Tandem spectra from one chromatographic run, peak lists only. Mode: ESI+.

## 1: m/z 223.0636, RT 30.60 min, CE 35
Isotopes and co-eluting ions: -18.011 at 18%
207.0452 100
209.0758 8

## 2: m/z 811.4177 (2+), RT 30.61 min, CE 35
736.6302 100
680.0963 46
737.6030 22
1164.5527 16
788.5978 13
681.0196 11
1165.5607 10
723.1240 10
787.8738 8
1065.4381 8

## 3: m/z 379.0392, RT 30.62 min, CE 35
310.9614 100
310.0079 33

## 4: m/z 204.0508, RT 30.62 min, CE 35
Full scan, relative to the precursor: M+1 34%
176.0341 100
176.9510 45
163.1113 34
165.9937 24
174.0895 20
195.0416 20
184.2074 19
167.0599 16
180.9140 16
169.1686 12

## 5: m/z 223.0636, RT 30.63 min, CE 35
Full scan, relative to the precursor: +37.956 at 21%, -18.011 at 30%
207.0455 100
208.9906 7

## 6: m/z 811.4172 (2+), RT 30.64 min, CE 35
736.5751 100
680.5246 32
679.8019 26
737.5140 19
1164.5129 16
722.6984 13
666.0219 13
788.5683 13
787.8775 12
793.1628 9

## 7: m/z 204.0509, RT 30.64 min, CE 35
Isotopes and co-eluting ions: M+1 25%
176.0371 100
177.0748 44
163.0172 31
147.1693 27
195.2129 11
95.0018 10
167.9716 10
166.8731 9
109.1298 6
197.1441 6

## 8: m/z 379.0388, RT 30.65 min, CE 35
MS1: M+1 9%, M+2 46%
310.9567 100
309.9746 34

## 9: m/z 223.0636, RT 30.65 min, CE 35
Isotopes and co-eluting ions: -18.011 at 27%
207.0450 100
209.0643 7

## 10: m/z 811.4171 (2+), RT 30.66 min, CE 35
736.5654 100
680.5367 27
679.8923 27
788.1219 19
737.4876 19
1164.5480 16
666.1152 14
722.6631 13
1165.5616 10
1065.4774 8

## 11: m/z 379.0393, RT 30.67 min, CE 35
310.9567 100
310.0676 41

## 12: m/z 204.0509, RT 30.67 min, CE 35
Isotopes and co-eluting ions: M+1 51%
176.1843 100
177.0961 93
168.1723 40
169.0511 35
194.2283 29
189.1669 24
166.9913 23
173.8184 23
139.9277 16
132.1311 15

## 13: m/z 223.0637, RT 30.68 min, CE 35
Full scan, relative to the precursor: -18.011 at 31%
207.0144 100
208.9559 6

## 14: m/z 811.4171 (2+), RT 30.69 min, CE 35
736.5974 100
680.5507 27
679.7868 25
737.5311 20
788.0677 20
1164.5018 13
1165.5010 11
722.6038 10
666.5300 8
793.6680 7

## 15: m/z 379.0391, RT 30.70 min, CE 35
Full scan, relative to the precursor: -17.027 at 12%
311.0640 100
310.0141 33

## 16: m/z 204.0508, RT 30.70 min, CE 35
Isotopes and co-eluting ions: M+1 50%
175.9466 100
176.9444 95
167.8291 38
162.1894 24
174.0007 17
179.0718 17
133.0547 17
130.0871 17
160.1455 16
163.0291 13

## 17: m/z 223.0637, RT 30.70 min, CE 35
207.0666 100
209.0787 8

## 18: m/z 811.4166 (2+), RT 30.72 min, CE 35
736.5923 100
680.0750 46
737.5082 22
1164.4891 18
788.1018 16
722.6236 14
1165.5471 13
681.0074 10
1221.5925 8
666.5421 8

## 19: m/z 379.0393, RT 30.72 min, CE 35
311.0280 100
310.1256 37

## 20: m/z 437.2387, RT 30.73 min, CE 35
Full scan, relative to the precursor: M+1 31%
419.1646 100
347.0519 51
305.9023 35
392.8347 32
391.3842 27
331.2767 26
267.0803 24
341.8483 20
405.2159 20
428.8025 17

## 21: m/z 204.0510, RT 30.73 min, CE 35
176.0928 100
177.0378 59
167.0740 21
138.0386 20
168.0698 19
169.1140 15
181.8521 15
163.0569 12
160.1830 11
193.9551 10

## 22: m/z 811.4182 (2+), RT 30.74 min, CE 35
736.5627 100
680.0790 49
737.4946 20
788.1120 17
1164.5662 15
681.0460 10
723.0195 10
1165.5406 9
665.8358 7
1065.4728 7

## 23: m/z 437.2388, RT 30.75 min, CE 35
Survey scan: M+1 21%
380.8062 100
419.2128 69
347.0322 56
390.8194 33
409.2600 31
420.1826 30
405.3565 16
415.7939 16
423.1180 15
306.0646 12

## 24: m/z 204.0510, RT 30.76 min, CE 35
176.1789 100
177.0856 58
159.8523 24
166.8246 21
194.1008 20
131.9337 20
163.1526 16
186.8612 15
186.0869 12
167.9719 11

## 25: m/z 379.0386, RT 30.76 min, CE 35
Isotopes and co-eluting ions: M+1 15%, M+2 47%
310.9923 100
310.0071 31

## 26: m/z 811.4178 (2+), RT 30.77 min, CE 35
736.3948 100
737.0427 83
680.0774 75
1164.5558 26
788.0762 21
1165.5079 16
680.9981 16
722.6262 16
666.4584 12
1065.4174 11

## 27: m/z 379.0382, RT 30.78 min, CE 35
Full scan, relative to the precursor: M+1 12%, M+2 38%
311.0155 100
309.9883 33

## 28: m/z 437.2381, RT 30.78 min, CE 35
419.1528 100
346.9689 89
396.1324 39
332.0283 37
303.1501 27
392.7897 26
391.1986 26
427.7803 25
317.2637 22
421.2132 22

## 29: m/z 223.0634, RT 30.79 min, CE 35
207.0216 100
208.9661 7

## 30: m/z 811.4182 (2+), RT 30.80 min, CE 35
736.6036 100
680.1129 48
788.1052 17
1164.4980 17
737.5798 16
681.0708 11
722.7072 9
666.5350 9
1165.5309 8
1065.4734 7

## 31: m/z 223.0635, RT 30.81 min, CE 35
207.0360 100
209.0758 7

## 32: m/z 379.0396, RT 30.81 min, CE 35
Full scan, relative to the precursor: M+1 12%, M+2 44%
311.0364 100
310.0520 42

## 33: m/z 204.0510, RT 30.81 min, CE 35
175.8513 100
177.0952 62
168.1399 27
166.1390 26
191.9093 18
138.0429 17
167.0430 16
186.0497 14
173.9632 14
168.9810 11

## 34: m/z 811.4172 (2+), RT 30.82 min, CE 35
736.5660 100
679.7998 27
680.5811 26
737.5097 19
1164.5745 15
722.6086 15
666.1443 13
788.6611 11
787.8616 11
1165.5295 10

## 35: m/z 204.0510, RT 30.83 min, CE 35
176.1852 100
163.0648 51
177.1669 48
169.1557 23
140.0609 20
157.8972 19
181.9950 18
133.9725 18
183.1171 17
180.8494 16

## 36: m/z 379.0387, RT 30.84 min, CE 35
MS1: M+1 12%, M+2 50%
310.9688 100
309.9344 32

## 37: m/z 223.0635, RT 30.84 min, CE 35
207.0117 100
209.0592 7

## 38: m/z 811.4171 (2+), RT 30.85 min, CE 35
736.5826 100
680.1264 47
1164.5486 17
737.4979 15
722.6570 12
788.6201 11
1165.5790 10
681.0903 9
787.8292 8
793.1354 7

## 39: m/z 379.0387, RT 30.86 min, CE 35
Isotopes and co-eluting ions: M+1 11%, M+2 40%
310.9297 100
309.9691 41

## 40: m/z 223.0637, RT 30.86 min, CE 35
207.0624 100
209.0287 7

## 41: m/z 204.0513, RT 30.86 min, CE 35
175.8986 100
177.0522 69
183.1317 59
163.0540 41
186.1463 38
167.9945 35
188.9724 34
167.1233 30
147.1441 28
166.0539 24

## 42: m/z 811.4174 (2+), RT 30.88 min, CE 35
736.5734 100
680.0798 54
737.4545 19
1164.5385 16
722.6432 13
787.8333 12
1165.5468 9
1065.4915 9
665.7848 8
788.4688 8

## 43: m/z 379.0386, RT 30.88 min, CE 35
311.0197 100
310.1392 39

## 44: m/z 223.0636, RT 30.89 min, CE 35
207.0640 100
209.0224 7

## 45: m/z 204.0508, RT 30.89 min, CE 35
176.1425 100
182.8529 38
177.0748 35
162.9745 34
195.1093 31
169.0231 27
189.1516 18
168.0209 18
186.0363 16
200.9505 15

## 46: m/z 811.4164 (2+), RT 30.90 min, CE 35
736.5588 100
680.4962 29
679.8506 23
788.1666 21
737.4865 17
1164.5132 16
666.0546 13
722.6696 13
1165.5454 9
793.5961 8

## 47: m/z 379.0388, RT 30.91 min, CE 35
311.0090 100
310.0198 32

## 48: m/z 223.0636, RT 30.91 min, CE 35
207.0689 100
209.0802 7

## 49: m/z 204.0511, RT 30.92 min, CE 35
175.9301 100
177.0144 62
162.9962 54
183.1073 35
146.9877 27
185.2047 24
138.0641 22
168.8454 18
166.1156 13
189.1022 12

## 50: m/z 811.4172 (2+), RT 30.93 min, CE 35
736.6188 100
680.0627 46
737.4998 21
788.1603 18
1164.5483 16
723.0943 11
1165.5354 10
681.0176 9
665.7833 8
793.5464 7

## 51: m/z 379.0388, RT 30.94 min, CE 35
310.9423 100
309.9860 33

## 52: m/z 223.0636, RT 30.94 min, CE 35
207.0531 100
208.9550 7

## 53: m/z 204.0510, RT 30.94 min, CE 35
176.0661 100
176.9809 57
162.0832 27
166.0805 26
160.9845 25
168.0075 21
175.1698 20
137.9820 20
132.0938 19
156.0392 14

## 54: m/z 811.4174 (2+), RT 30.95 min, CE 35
736.5676 100
680.0952 50
737.4869 19
788.0701 18
1164.5087 16
681.0258 10
1165.5785 10
666.5496 9
722.3727 8
723.1329 7

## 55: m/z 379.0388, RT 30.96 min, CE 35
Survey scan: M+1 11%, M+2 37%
310.9879 100
309.9998 30

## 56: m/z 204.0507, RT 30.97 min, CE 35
176.0944 100
177.0085 83
166.0905 33
168.0442 30
169.0336 27
189.1441 19
178.9606 16
139.9607 14
178.0085 14
160.0515 13

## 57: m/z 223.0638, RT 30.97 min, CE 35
207.0354 100
208.9813 8

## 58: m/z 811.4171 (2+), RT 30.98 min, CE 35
737.0357 100
736.2800 85
680.5051 48
679.7900 47
788.0883 29
1164.5166 26
666.1317 24
722.6075 20
1165.5632 17
793.5458 12

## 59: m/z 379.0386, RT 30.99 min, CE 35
311.0316 100
310.1111 37

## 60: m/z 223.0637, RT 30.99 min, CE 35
207.0418 100
209.0289 7

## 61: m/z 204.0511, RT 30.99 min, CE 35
176.0790 100
163.0314 29
177.0236 29
168.9948 28
174.8438 20
140.0433 20
184.2003 19
195.0784 15
167.0311 14
188.9611 11

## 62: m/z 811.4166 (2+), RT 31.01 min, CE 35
737.0424 100
736.3331 81
680.0767 72
788.1123 30
1164.5483 25
666.0394 17
681.0031 16
1165.5452 15
1065.4825 13
723.0488 11

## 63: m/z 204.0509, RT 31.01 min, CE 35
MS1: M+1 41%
176.0717 100
177.0149 32
194.0022 17
166.0573 17
147.0998 12
195.1399 10
181.1026 10
169.1006 9
193.1351 9
168.0279 9

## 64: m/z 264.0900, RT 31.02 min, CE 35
249.0356 100
218.1983 6
235.8822 5
223.0921 3
246.1501 3

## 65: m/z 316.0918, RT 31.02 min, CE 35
298.2615 100
297.0638 85
288.1549 70
273.1180 58
292.8347 51
275.0906 34
260.8735 29
287.2553 22
271.0651 22
300.9796 22

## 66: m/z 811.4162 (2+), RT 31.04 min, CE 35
736.9837 100
736.3073 92
680.0833 79
788.1368 33
1164.5916 28
666.1245 23
722.6750 22
680.9921 20
1165.5181 16
1065.5232 11

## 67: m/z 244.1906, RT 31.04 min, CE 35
226.1355 100

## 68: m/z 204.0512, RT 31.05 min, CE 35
176.1513 100
177.1963 83
183.1806 34
189.0816 33
185.1395 32
160.0422 30
159.0886 29
161.0180 29
167.9881 28
147.0614 27

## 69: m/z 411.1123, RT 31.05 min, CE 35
394.9953 100
393.0884 39
366.9480 39
396.0975 35
364.8143 11
401.9915 10
392.2915 9
375.1106 7
367.8094 5
324.8348 5

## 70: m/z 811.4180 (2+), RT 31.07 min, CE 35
736.5961 100
680.0993 45
737.5024 20
1164.5106 16
681.0107 13
666.0620 12
788.5781 12
787.8570 11
723.1313 9
1165.5718 7

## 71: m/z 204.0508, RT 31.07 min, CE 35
177.0298 100
176.0637 98
182.9756 30
134.0097 23
168.1463 20
148.1785 18
163.0694 18
143.1818 16
173.8613 13
189.9001 12

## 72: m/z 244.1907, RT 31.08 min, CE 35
226.1897 100
202.0133 3

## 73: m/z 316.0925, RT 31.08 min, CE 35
297.2959 100
298.2356 85
274.9054 79
272.9730 69
306.9894 57
295.3313 33
269.7100 21
261.0222 18
293.1050 18
240.2351 17

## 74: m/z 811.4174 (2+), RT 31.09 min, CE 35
736.6019 100
680.0795 47
737.6262 19
1164.5122 16
666.1127 13
788.6207 10
1165.5378 9
787.8530 8
1065.4946 8
723.0878 8

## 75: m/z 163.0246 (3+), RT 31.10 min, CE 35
120.9415 100
73.0169 25
91.1073 15
87.0131 8
107.0816 4
102.9921 3

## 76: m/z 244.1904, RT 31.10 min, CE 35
226.1521 100
202.0405 5

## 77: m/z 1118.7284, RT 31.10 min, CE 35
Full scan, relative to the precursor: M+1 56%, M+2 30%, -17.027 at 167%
1081.5044 100
1028.6989 38
960.1461 31
539.5062 29
360.0848 22
770.4845 18
1083.3204 17
491.2025 11

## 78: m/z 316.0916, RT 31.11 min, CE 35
298.2462 100
273.2434 37
293.0790 22
275.0457 22
270.2174 19
176.9199 18
260.9236 17
272.1071 13
209.9834 11
248.1660 10

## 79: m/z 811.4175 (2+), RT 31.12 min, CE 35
737.0331 100
736.3137 88
680.0850 82
788.1334 34
1164.5560 28
680.9745 20
722.6595 20
666.0496 19
1165.6204 16
793.5249 15

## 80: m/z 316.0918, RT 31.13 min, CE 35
298.1669 100
273.1751 45
261.1081 44
279.8395 28
294.9979 23
275.0314 21
242.8644 18
297.1240 17
308.2857 16
257.0752 13

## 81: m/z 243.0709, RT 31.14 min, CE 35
225.1144 100
202.0526 94
197.0600 49
214.9200 45
212.2656 36
226.2483 18
198.9440 15
133.1580 15
185.1755 14
183.0232 14

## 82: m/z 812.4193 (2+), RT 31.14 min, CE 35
737.1688 100
681.0219 41
738.0130 37
680.2133 23
788.8538 19
1166.5386 14
1165.5793 13
723.5660 13
789.5184 11
794.1912 11

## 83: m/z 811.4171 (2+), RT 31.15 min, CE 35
736.5931 100
679.8278 25
680.5808 21
788.0972 16
1164.5183 14
737.5523 14
722.7054 13
666.1053 12
1165.5829 9
1065.4723 7

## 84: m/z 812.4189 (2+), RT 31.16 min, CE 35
737.5440 100
736.7588 45
681.0031 44
680.2698 28
788.8511 22
723.1721 15
1166.4812 14
794.1928 13
802.7583 11
666.9823 11

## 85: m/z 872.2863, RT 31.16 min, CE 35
801.9180 100
576.8240 64
520.3235 21
830.1475 16
562.8974 14
511.4336 14
506.4168 13
568.3207 11
554.3546 11
567.6958 10

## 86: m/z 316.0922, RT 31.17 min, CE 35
298.1208 100
297.1183 56
304.3332 47
270.2383 45
273.0702 45
261.0462 44
287.9290 41
272.3059 39
275.0444 38
301.2931 27

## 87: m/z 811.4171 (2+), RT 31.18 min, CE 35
736.5772 100
679.8647 28
680.5421 28
737.4970 16
788.0996 15
1164.5668 14
666.0245 11
1165.5756 10
722.6027 10
793.5888 6

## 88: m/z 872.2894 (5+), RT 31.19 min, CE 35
1069.1350 100
1068.4973 30
801.8729 17
576.8911 13
1106.6622 8
520.3195 6
965.6710 5
1039.5864 5
1152.6082 4
802.6836 4

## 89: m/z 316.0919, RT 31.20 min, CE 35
298.0942 100
288.1114 41
273.0328 31
269.9175 26
274.1583 24
307.1660 22
296.0057 16
250.9912 15
242.2720 14
257.3061 14

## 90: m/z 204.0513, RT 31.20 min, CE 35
176.0525 100
177.0598 79
165.9842 29
167.9745 28
183.1898 23
194.8309 19
161.1714 15
189.2098 15
173.9858 10
142.8394 10

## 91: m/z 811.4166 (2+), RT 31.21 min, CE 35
736.5944 100
680.0575 51
788.1720 21
737.4825 20
1164.5518 15
666.0607 13
722.6758 13
1165.5029 12
681.0400 11
1222.5913 7

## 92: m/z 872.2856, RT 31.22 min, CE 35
801.8865 100
576.7549 69
520.3351 29
577.4426 14
830.0253 13
562.8197 11
511.3285 10
567.8010 10
563.4769 8
512.2524 7

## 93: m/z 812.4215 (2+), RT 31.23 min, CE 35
737.5834 100
736.9207 47
681.1585 41
680.3613 30
788.8444 18
723.5284 16
1166.6290 16
794.2331 12
666.7891 12
789.5103 10

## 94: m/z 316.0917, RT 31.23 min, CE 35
298.0925 100
297.1620 74
273.2229 62
260.9426 53
303.1673 43
274.9461 37
270.3210 34
256.2567 31
262.7251 26
278.9023 22

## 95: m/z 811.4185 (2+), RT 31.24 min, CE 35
736.5748 100
680.5649 30
679.8333 30
737.5132 22
1164.5730 15
666.0153 13
788.7082 12
787.9382 11
1165.5480 10
1065.4757 8

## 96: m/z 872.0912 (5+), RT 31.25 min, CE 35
1068.9781 100
801.9134 15
576.9061 11
1106.5430 7
1068.3671 5
520.3463 5
1152.5608 4
966.1607 4
1039.5591 3
830.1451 3

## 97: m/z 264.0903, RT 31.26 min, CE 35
249.0282 100
218.0368 5
222.9423 5
189.9475 4
236.0185 4

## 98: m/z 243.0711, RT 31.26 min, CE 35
225.1487 100
201.9386 97
233.9977 48
208.7890 44
234.9889 44
197.0857 39
235.7897 38
199.0383 36
213.9721 31
222.8504 31

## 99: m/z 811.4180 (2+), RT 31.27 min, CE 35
736.5851 100
680.0943 52
737.4798 19
1164.5786 16
722.6592 15
787.9700 15
666.0432 12
681.0295 12
788.6418 10
1165.5602 10

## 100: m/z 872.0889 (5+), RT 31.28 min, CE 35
1068.9136 100
801.8793 14
576.8928 11
1106.6404 5
965.8879 5
1144.2776 3
520.1693 3

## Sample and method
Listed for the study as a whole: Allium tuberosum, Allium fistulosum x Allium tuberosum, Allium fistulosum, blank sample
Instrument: LTQ-FT (Thermo Fisher Scientific)
This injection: organism: Allium tuberosum; tissue: leaf; cultivar: Kinumidori
Title: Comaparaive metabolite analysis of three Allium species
